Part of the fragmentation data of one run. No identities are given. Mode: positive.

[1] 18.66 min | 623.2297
MZ: 273.152 331.206 346.131 529.227 545.227 546.214 605.229 606.242
height: 17 12 12 11 23 22 100 37

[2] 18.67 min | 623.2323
MZ: 574.303 605.232 606.240 607.209
height: 15 100 96 23

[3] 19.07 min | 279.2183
MZ: 65.036 67.054 68.057 69.069 79.054 81.070 82.073 83.084 93.070 95.084 96.087 105.067 107.087 109.103 123.116 137.132 161.131 245.128
height: 12 47 9 6 17 100 5 8 10 67 9 7 8 36 19 7 5 5

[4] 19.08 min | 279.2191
MZ: 67.054 68.058 69.069 79.055 81.069 82.075 83.093 95.086 96.085 105.068 109.100 119.090 121.107 123.117 131.079 135.112 137.134 149.130
height: 78 10 8 8 100 6 5 86 7 5 47 5 8 19 5 8 8 8

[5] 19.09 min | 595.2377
MZ: 151.074 151.153 213.045 239.120 261.126 277.196
height: 100 40 30 37 47 34

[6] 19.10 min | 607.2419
MZ: 275.154 301.196 315.249 547.221
height: 57 60 57 100

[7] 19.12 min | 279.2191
MZ: 67.054 81.069 82.075 83.084 91.055 93.070 95.085 96.091 105.083 107.083 109.100 110.103 121.101 123.118 133.103 137.129 151.121 163.150
height: 68 100 12 13 6 6 94 12 5 6 40 7 6 29 5 5 5 5

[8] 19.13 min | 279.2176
MZ: 67.054 69.068 79.057 81.069 83.082 91.052 93.070 95.085 105.076 107.086 109.101 110.102 121.100 123.114
height: 48 4 4 100 7 4 8 56 4 11 35 5 7 16

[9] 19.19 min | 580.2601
MZ: 83.049 111.074 148.116 151.075 152.087 153.069 177.095 193.106 231.134 249.152
height: 14 6 5 100 11 5 6 6 7 29

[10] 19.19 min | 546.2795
MZ: 83.049 84.055 99.079 147.076 151.075 152.083 153.082 181.065 181.126 183.048 213.129 231.140 249.152 263.103 264.123 281.117 281.156 395.162
height: 22 4 4 5 100 6 5 6 7 13 5 11 7 7 6 5 5 7

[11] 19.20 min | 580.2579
MZ: 83.050 133.062 147.079 151.075 152.080 175.076 193.085 231.135 232.141 249.151 297.088 315.195 463.304
height: 11 4 4 100 10 3 7 8 5 14 4 4 3

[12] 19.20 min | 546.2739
MZ: 83.051 135.115 151.075 152.082 175.085 181.065 181.126 183.046 213.124 231.138 249.149 263.100 277.116 281.116 283.170 314.183 356.167 413.165
height: 15 12 100 8 4 3 11 11 7 8 6 9 3 5 4 4 4 4

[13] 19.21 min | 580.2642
MZ: 83.048 147.079 151.075 151.126 152.080 193.083 231.138 249.145
height: 16 4 100 4 8 12 9 23

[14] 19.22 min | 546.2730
MZ: 83.048 105.066 135.115 139.103 147.084 151.076 152.080 175.076 181.124 183.045 231.149 249.148 263.116 281.119 356.135 395.180 413.167 414.197
height: 20 5 6 5 4 100 17 4 11 15 9 10 10 4 4 4 5 4

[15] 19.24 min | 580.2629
MZ: 83.052 133.065 147.081 151.074 152.076 153.079 193.086 231.137 244.128 249.147 250.150
height: 11 6 6 100 14 4 11 11 3 22 4

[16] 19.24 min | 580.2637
MZ: 83.050 147.079 151.074 152.079 193.085 231.137 249.150 297.101
height: 11 5 100 14 10 8 20 6

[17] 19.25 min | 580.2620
MZ: 83.049 135.114 151.076 152.081 193.082 231.142 249.150 250.146 297.082
height: 11 3 100 13 11 7 22 6 5

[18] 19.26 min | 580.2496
MZ: 83.049 133.056 147.076 149.095 151.075 151.147 152.079 193.091 193.141 231.137 232.130 249.146 250.154 297.107
height: 15 3 6 6 100 3 7 9 4 8 3 21 7 4

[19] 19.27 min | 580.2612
MZ: 83.050 84.048 151.075 152.081 166.093 180.123 181.124 193.086 231.137 249.149 250.155 263.157 282.143 297.090 315.191
height: 13 3 100 8 4 3 3 13 9 23 3 4 3 5 4

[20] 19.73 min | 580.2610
MZ: 83.049 151.074 152.079 231.139 249.148 250.155
height: 3 100 10 4 19 5

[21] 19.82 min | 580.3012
MZ: 151.075 152.079 231.137 249.147
height: 100 10 5 19

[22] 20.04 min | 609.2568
MZ: 133.101 191.100 213.150 215.123 283.199 298.248 331.222 531.238 559.235 591.256 609.265
height: 5 5 5 4 4 5 4 6 7 6 100

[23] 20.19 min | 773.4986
MZ: 121.102 135.117 161.129 161.166 259.209 301.219 333.243 335.263 335.392 336.254 338.305 492.182 593.457 609.408 611.463 612.469 613.461 755.512
height: 6 7 8 9 28 6 12 22 7 8 7 6 8 9 100 33 10 6

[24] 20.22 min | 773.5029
MZ: 107.083 135.114 187.151 217.237 259.206 260.201 261.221 321.192 331.231 333.241 335.252 336.266 441.274 593.440 611.462 612.463 613.490 756.514
height: 9 8 6 6 28 12 8 6 8 22 31 6 6 6 100 44 9 10

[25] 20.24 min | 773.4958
MZ: 92.984 93.067 131.090 241.193 259.199 260.206 317.241 333.241 333.318 335.259 385.271 611.456 612.383 612.471 613.524 635.506 755.498 773.504
height: 5 6 6 7 25 6 5 17 8 27 6 100 7 38 7 6 7 11

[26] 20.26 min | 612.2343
MZ: 109.063 121.104 123.127 135.123 147.114 151.074 152.074 159.117 193.081 227.127 249.150 259.205 260.233 261.223 286.241 319.204 333.231 335.254
height: 4 5 5 4 4 100 11 5 7 4 10 12 5 4 4 4 8 6

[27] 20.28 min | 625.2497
MZ: 151.071 245.097 301.218 521.243 538.252 565.232 566.252 567.253 581.285 607.181 607.262 607.451 608.285
height: 37 35 63 34 100 97 70 44 66 53 76 45 56

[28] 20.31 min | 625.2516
MZ: 151.077 219.100 314.325 316.199 493.464 521.255 531.316 538.247 538.345 539.285 565.240 566.254 581.276 582.290 593.267 607.242 608.262 609.259
height: 39 27 29 24 24 22 24 100 41 67 93 72 54 32 24 76 66 63

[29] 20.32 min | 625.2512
MZ: 328.211 487.218 503.196 503.260 521.245 538.262 539.267 565.253 566.255 566.332 567.258 581.272 581.349 607.262 607.377 608.250 609.274 609.478
height: 20 20 25 20 38 67 80 84 62 23 23 27 23 64 20 100 49 21

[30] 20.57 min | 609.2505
MZ: 151.077 157.068 255.113 299.241 318.206 591.262 592.254
height: 46 61 50 57 50 100 50

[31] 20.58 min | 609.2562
MZ: 231.136 297.185 531.230 591.245 592.263
height: 44 37 72 100 61

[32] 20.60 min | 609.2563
MZ: 109.095 151.077 163.076 163.139 428.310 531.232 549.246 559.223 559.269 591.260 591.420 592.253 593.273
height: 6 7 6 6 6 8 8 10 19 100 12 36 13

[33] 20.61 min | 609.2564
MZ: 109.100 151.078 177.089 301.197 504.258 529.289 531.231 532.235 550.255 559.255 560.224 591.262 591.531 592.261 593.274
height: 5 8 5 5 5 5 15 5 8 8 7 100 6 39 6

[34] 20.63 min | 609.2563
MZ: 531.224 532.244 550.274 559.231 577.240 591.258 592.262 593.255
height: 10 6 7 9 5 100 34 6

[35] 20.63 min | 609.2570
MZ: 531.245 532.235 549.233 550.261 559.236 591.258 592.261 593.258
height: 13 6 5 6 13 100 27 6

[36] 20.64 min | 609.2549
MZ: 531.233 559.229 591.258 592.260 593.273
height: 12 7 100 41 8

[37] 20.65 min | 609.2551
MZ: 531.241 559.245 591.258 592.261 593.263
height: 11 9 100 33 5

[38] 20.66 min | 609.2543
MZ: 531.240 532.248 559.228 591.257 592.265 593.261
height: 15 6 12 100 33 8

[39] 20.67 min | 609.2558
MZ: 531.240 559.226 591.256 592.257 593.261
height: 12 8 100 29 6

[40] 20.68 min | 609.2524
MZ: 531.232 532.235 550.251 559.222 591.259 591.427 592.260 593.256
height: 8 6 5 7 100 5 31 5

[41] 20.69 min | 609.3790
MZ: 531.236 532.241 559.234 577.234 591.259 592.256 593.266
height: 13 6 10 7 100 32 5

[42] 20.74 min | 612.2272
MZ: 151.075 151.183 152.079 301.225 592.262 593.246 610.272
height: 100 4 9 6 11 5 70

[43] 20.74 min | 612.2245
MZ: 151.074 152.080 249.145 592.276 609.261 610.265
height: 100 8 3 6 3 47

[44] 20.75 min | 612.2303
MZ: 151.075 152.077 249.146 592.253 593.285 610.281
height: 100 14 6 7 3 31

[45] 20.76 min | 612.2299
MZ: 151.075 152.077 249.151 610.269
height: 100 12 7 17

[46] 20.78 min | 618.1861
MZ: 151.083 213.150 271.121 271.165 283.197 317.212
height: 91 34 100 41 40 38

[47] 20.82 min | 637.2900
MZ: 317.216 337.032 393.084 480.246 525.170 581.242 582.241 583.242
height: 6 9 7 5 10 100 24 5

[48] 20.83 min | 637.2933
MZ: 216.192 393.107 409.212 470.113 525.175 581.239 581.465 582.243 583.237
height: 7 11 7 7 9 100 6 48 7

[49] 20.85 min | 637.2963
MZ: 59.052 393.091 525.222 573.780 581.236 582.231 583.239 613.298
height: 10 21 14 9 100 35 10 11

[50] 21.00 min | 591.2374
MZ: 177.146 233.162 299.204 325.201 560.191 573.588 589.279
height: 55 63 100 46 44 44 90

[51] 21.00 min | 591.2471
MZ: 173.108 301.211 520.174
height: 68 100 66

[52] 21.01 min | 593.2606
MZ: 163.111 217.124 591.255
height: 20 18 100

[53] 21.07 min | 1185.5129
MZ: 591.267 591.367 593.274 593.397 594.277 595.284 828.550
height: 3 3 100 13 28 5 3

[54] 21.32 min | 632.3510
MZ: 107.081 134.866 151.075 152.078 177.098 207.099 228.128 243.142 249.150 250.142 281.196 297.105 297.219 299.194 301.214 317.208 318.213 319.221
height: 3 4 100 10 4 6 4 4 11 3 6 3 4 8 5 7 11 10

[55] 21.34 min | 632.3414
MZ: 109.107 151.076 152.076 177.088 207.105 231.134 234.127 249.148 299.194 300.212 301.217 315.183 317.235 318.218 319.220 339.219
height: 3 100 8 8 6 9 6 11 4 3 5 4 6 11 8 3

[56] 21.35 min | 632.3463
MZ: 133.064 133.091 151.075 152.076 157.068 207.102 231.144 249.145 299.193 315.186 318.213 319.222 319.260
height: 4 4 100 10 3 5 5 15 3 5 15 4 3

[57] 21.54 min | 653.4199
MZ: 127.114 137.057 163.070 177.091 178.099 191.105 243.138 299.197 300.196 301.217 302.223 317.207 318.219 319.231 335.216 594.167 595.169 596.176
height: 9 9 11 56 11 16 9 34 11 100 20 65 25 21 23 20 10 10

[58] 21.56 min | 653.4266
MZ: 137.066 177.091 191.105 231.136 243.136 299.195 300.202 301.214 302.220 317.213 318.218 319.216 320.229 335.218 336.224 594.174 595.164 596.174
height: 10 57 15 6 9 34 8 100 8 76 30 20 7 23 6 28 12 9

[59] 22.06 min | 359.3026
MZ: 67.056 69.070 71.085 81.069 83.086 85.101 86.100 95.086 97.102 99.117 109.100 111.115 123.116 137.134 267.269 285.285 341.300 342.318
height: 14 22 100 45 26 85 9 77 30 10 53 15 14 16 14 7 22 8

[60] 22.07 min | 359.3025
MZ: 67.054 69.070 71.085 81.069 83.084 85.100 95.086 96.088 97.101 99.115 109.100 111.118 113.135 123.117 127.151 137.130 267.267 341.300
height: 20 20 100 52 27 83 48 13 43 11 58 19 9 18 8 16 18 18

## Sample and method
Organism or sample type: Eremophila duttonii
Acquired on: micrOTOF-Q II
Study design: Leaf extracts of 291 species and subspecies of the plant tribe Myoporeae, mainly Eremophila, were profiled by untargeted LC-MS/MS to build a molecular network of chemical diversity. Samples are grouped by phylogenetic clade, leaf traits, pollination, distribution and traditional use. Pooled QC samples are included.
This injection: phylogenetic clade: h; setting: eremean; material: leaf extract
Dataset: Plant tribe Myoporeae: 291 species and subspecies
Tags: Eremophila, Scrophulariaceae, Myoporeae, diterpenoid, serrulatane, viscidane
MassIVE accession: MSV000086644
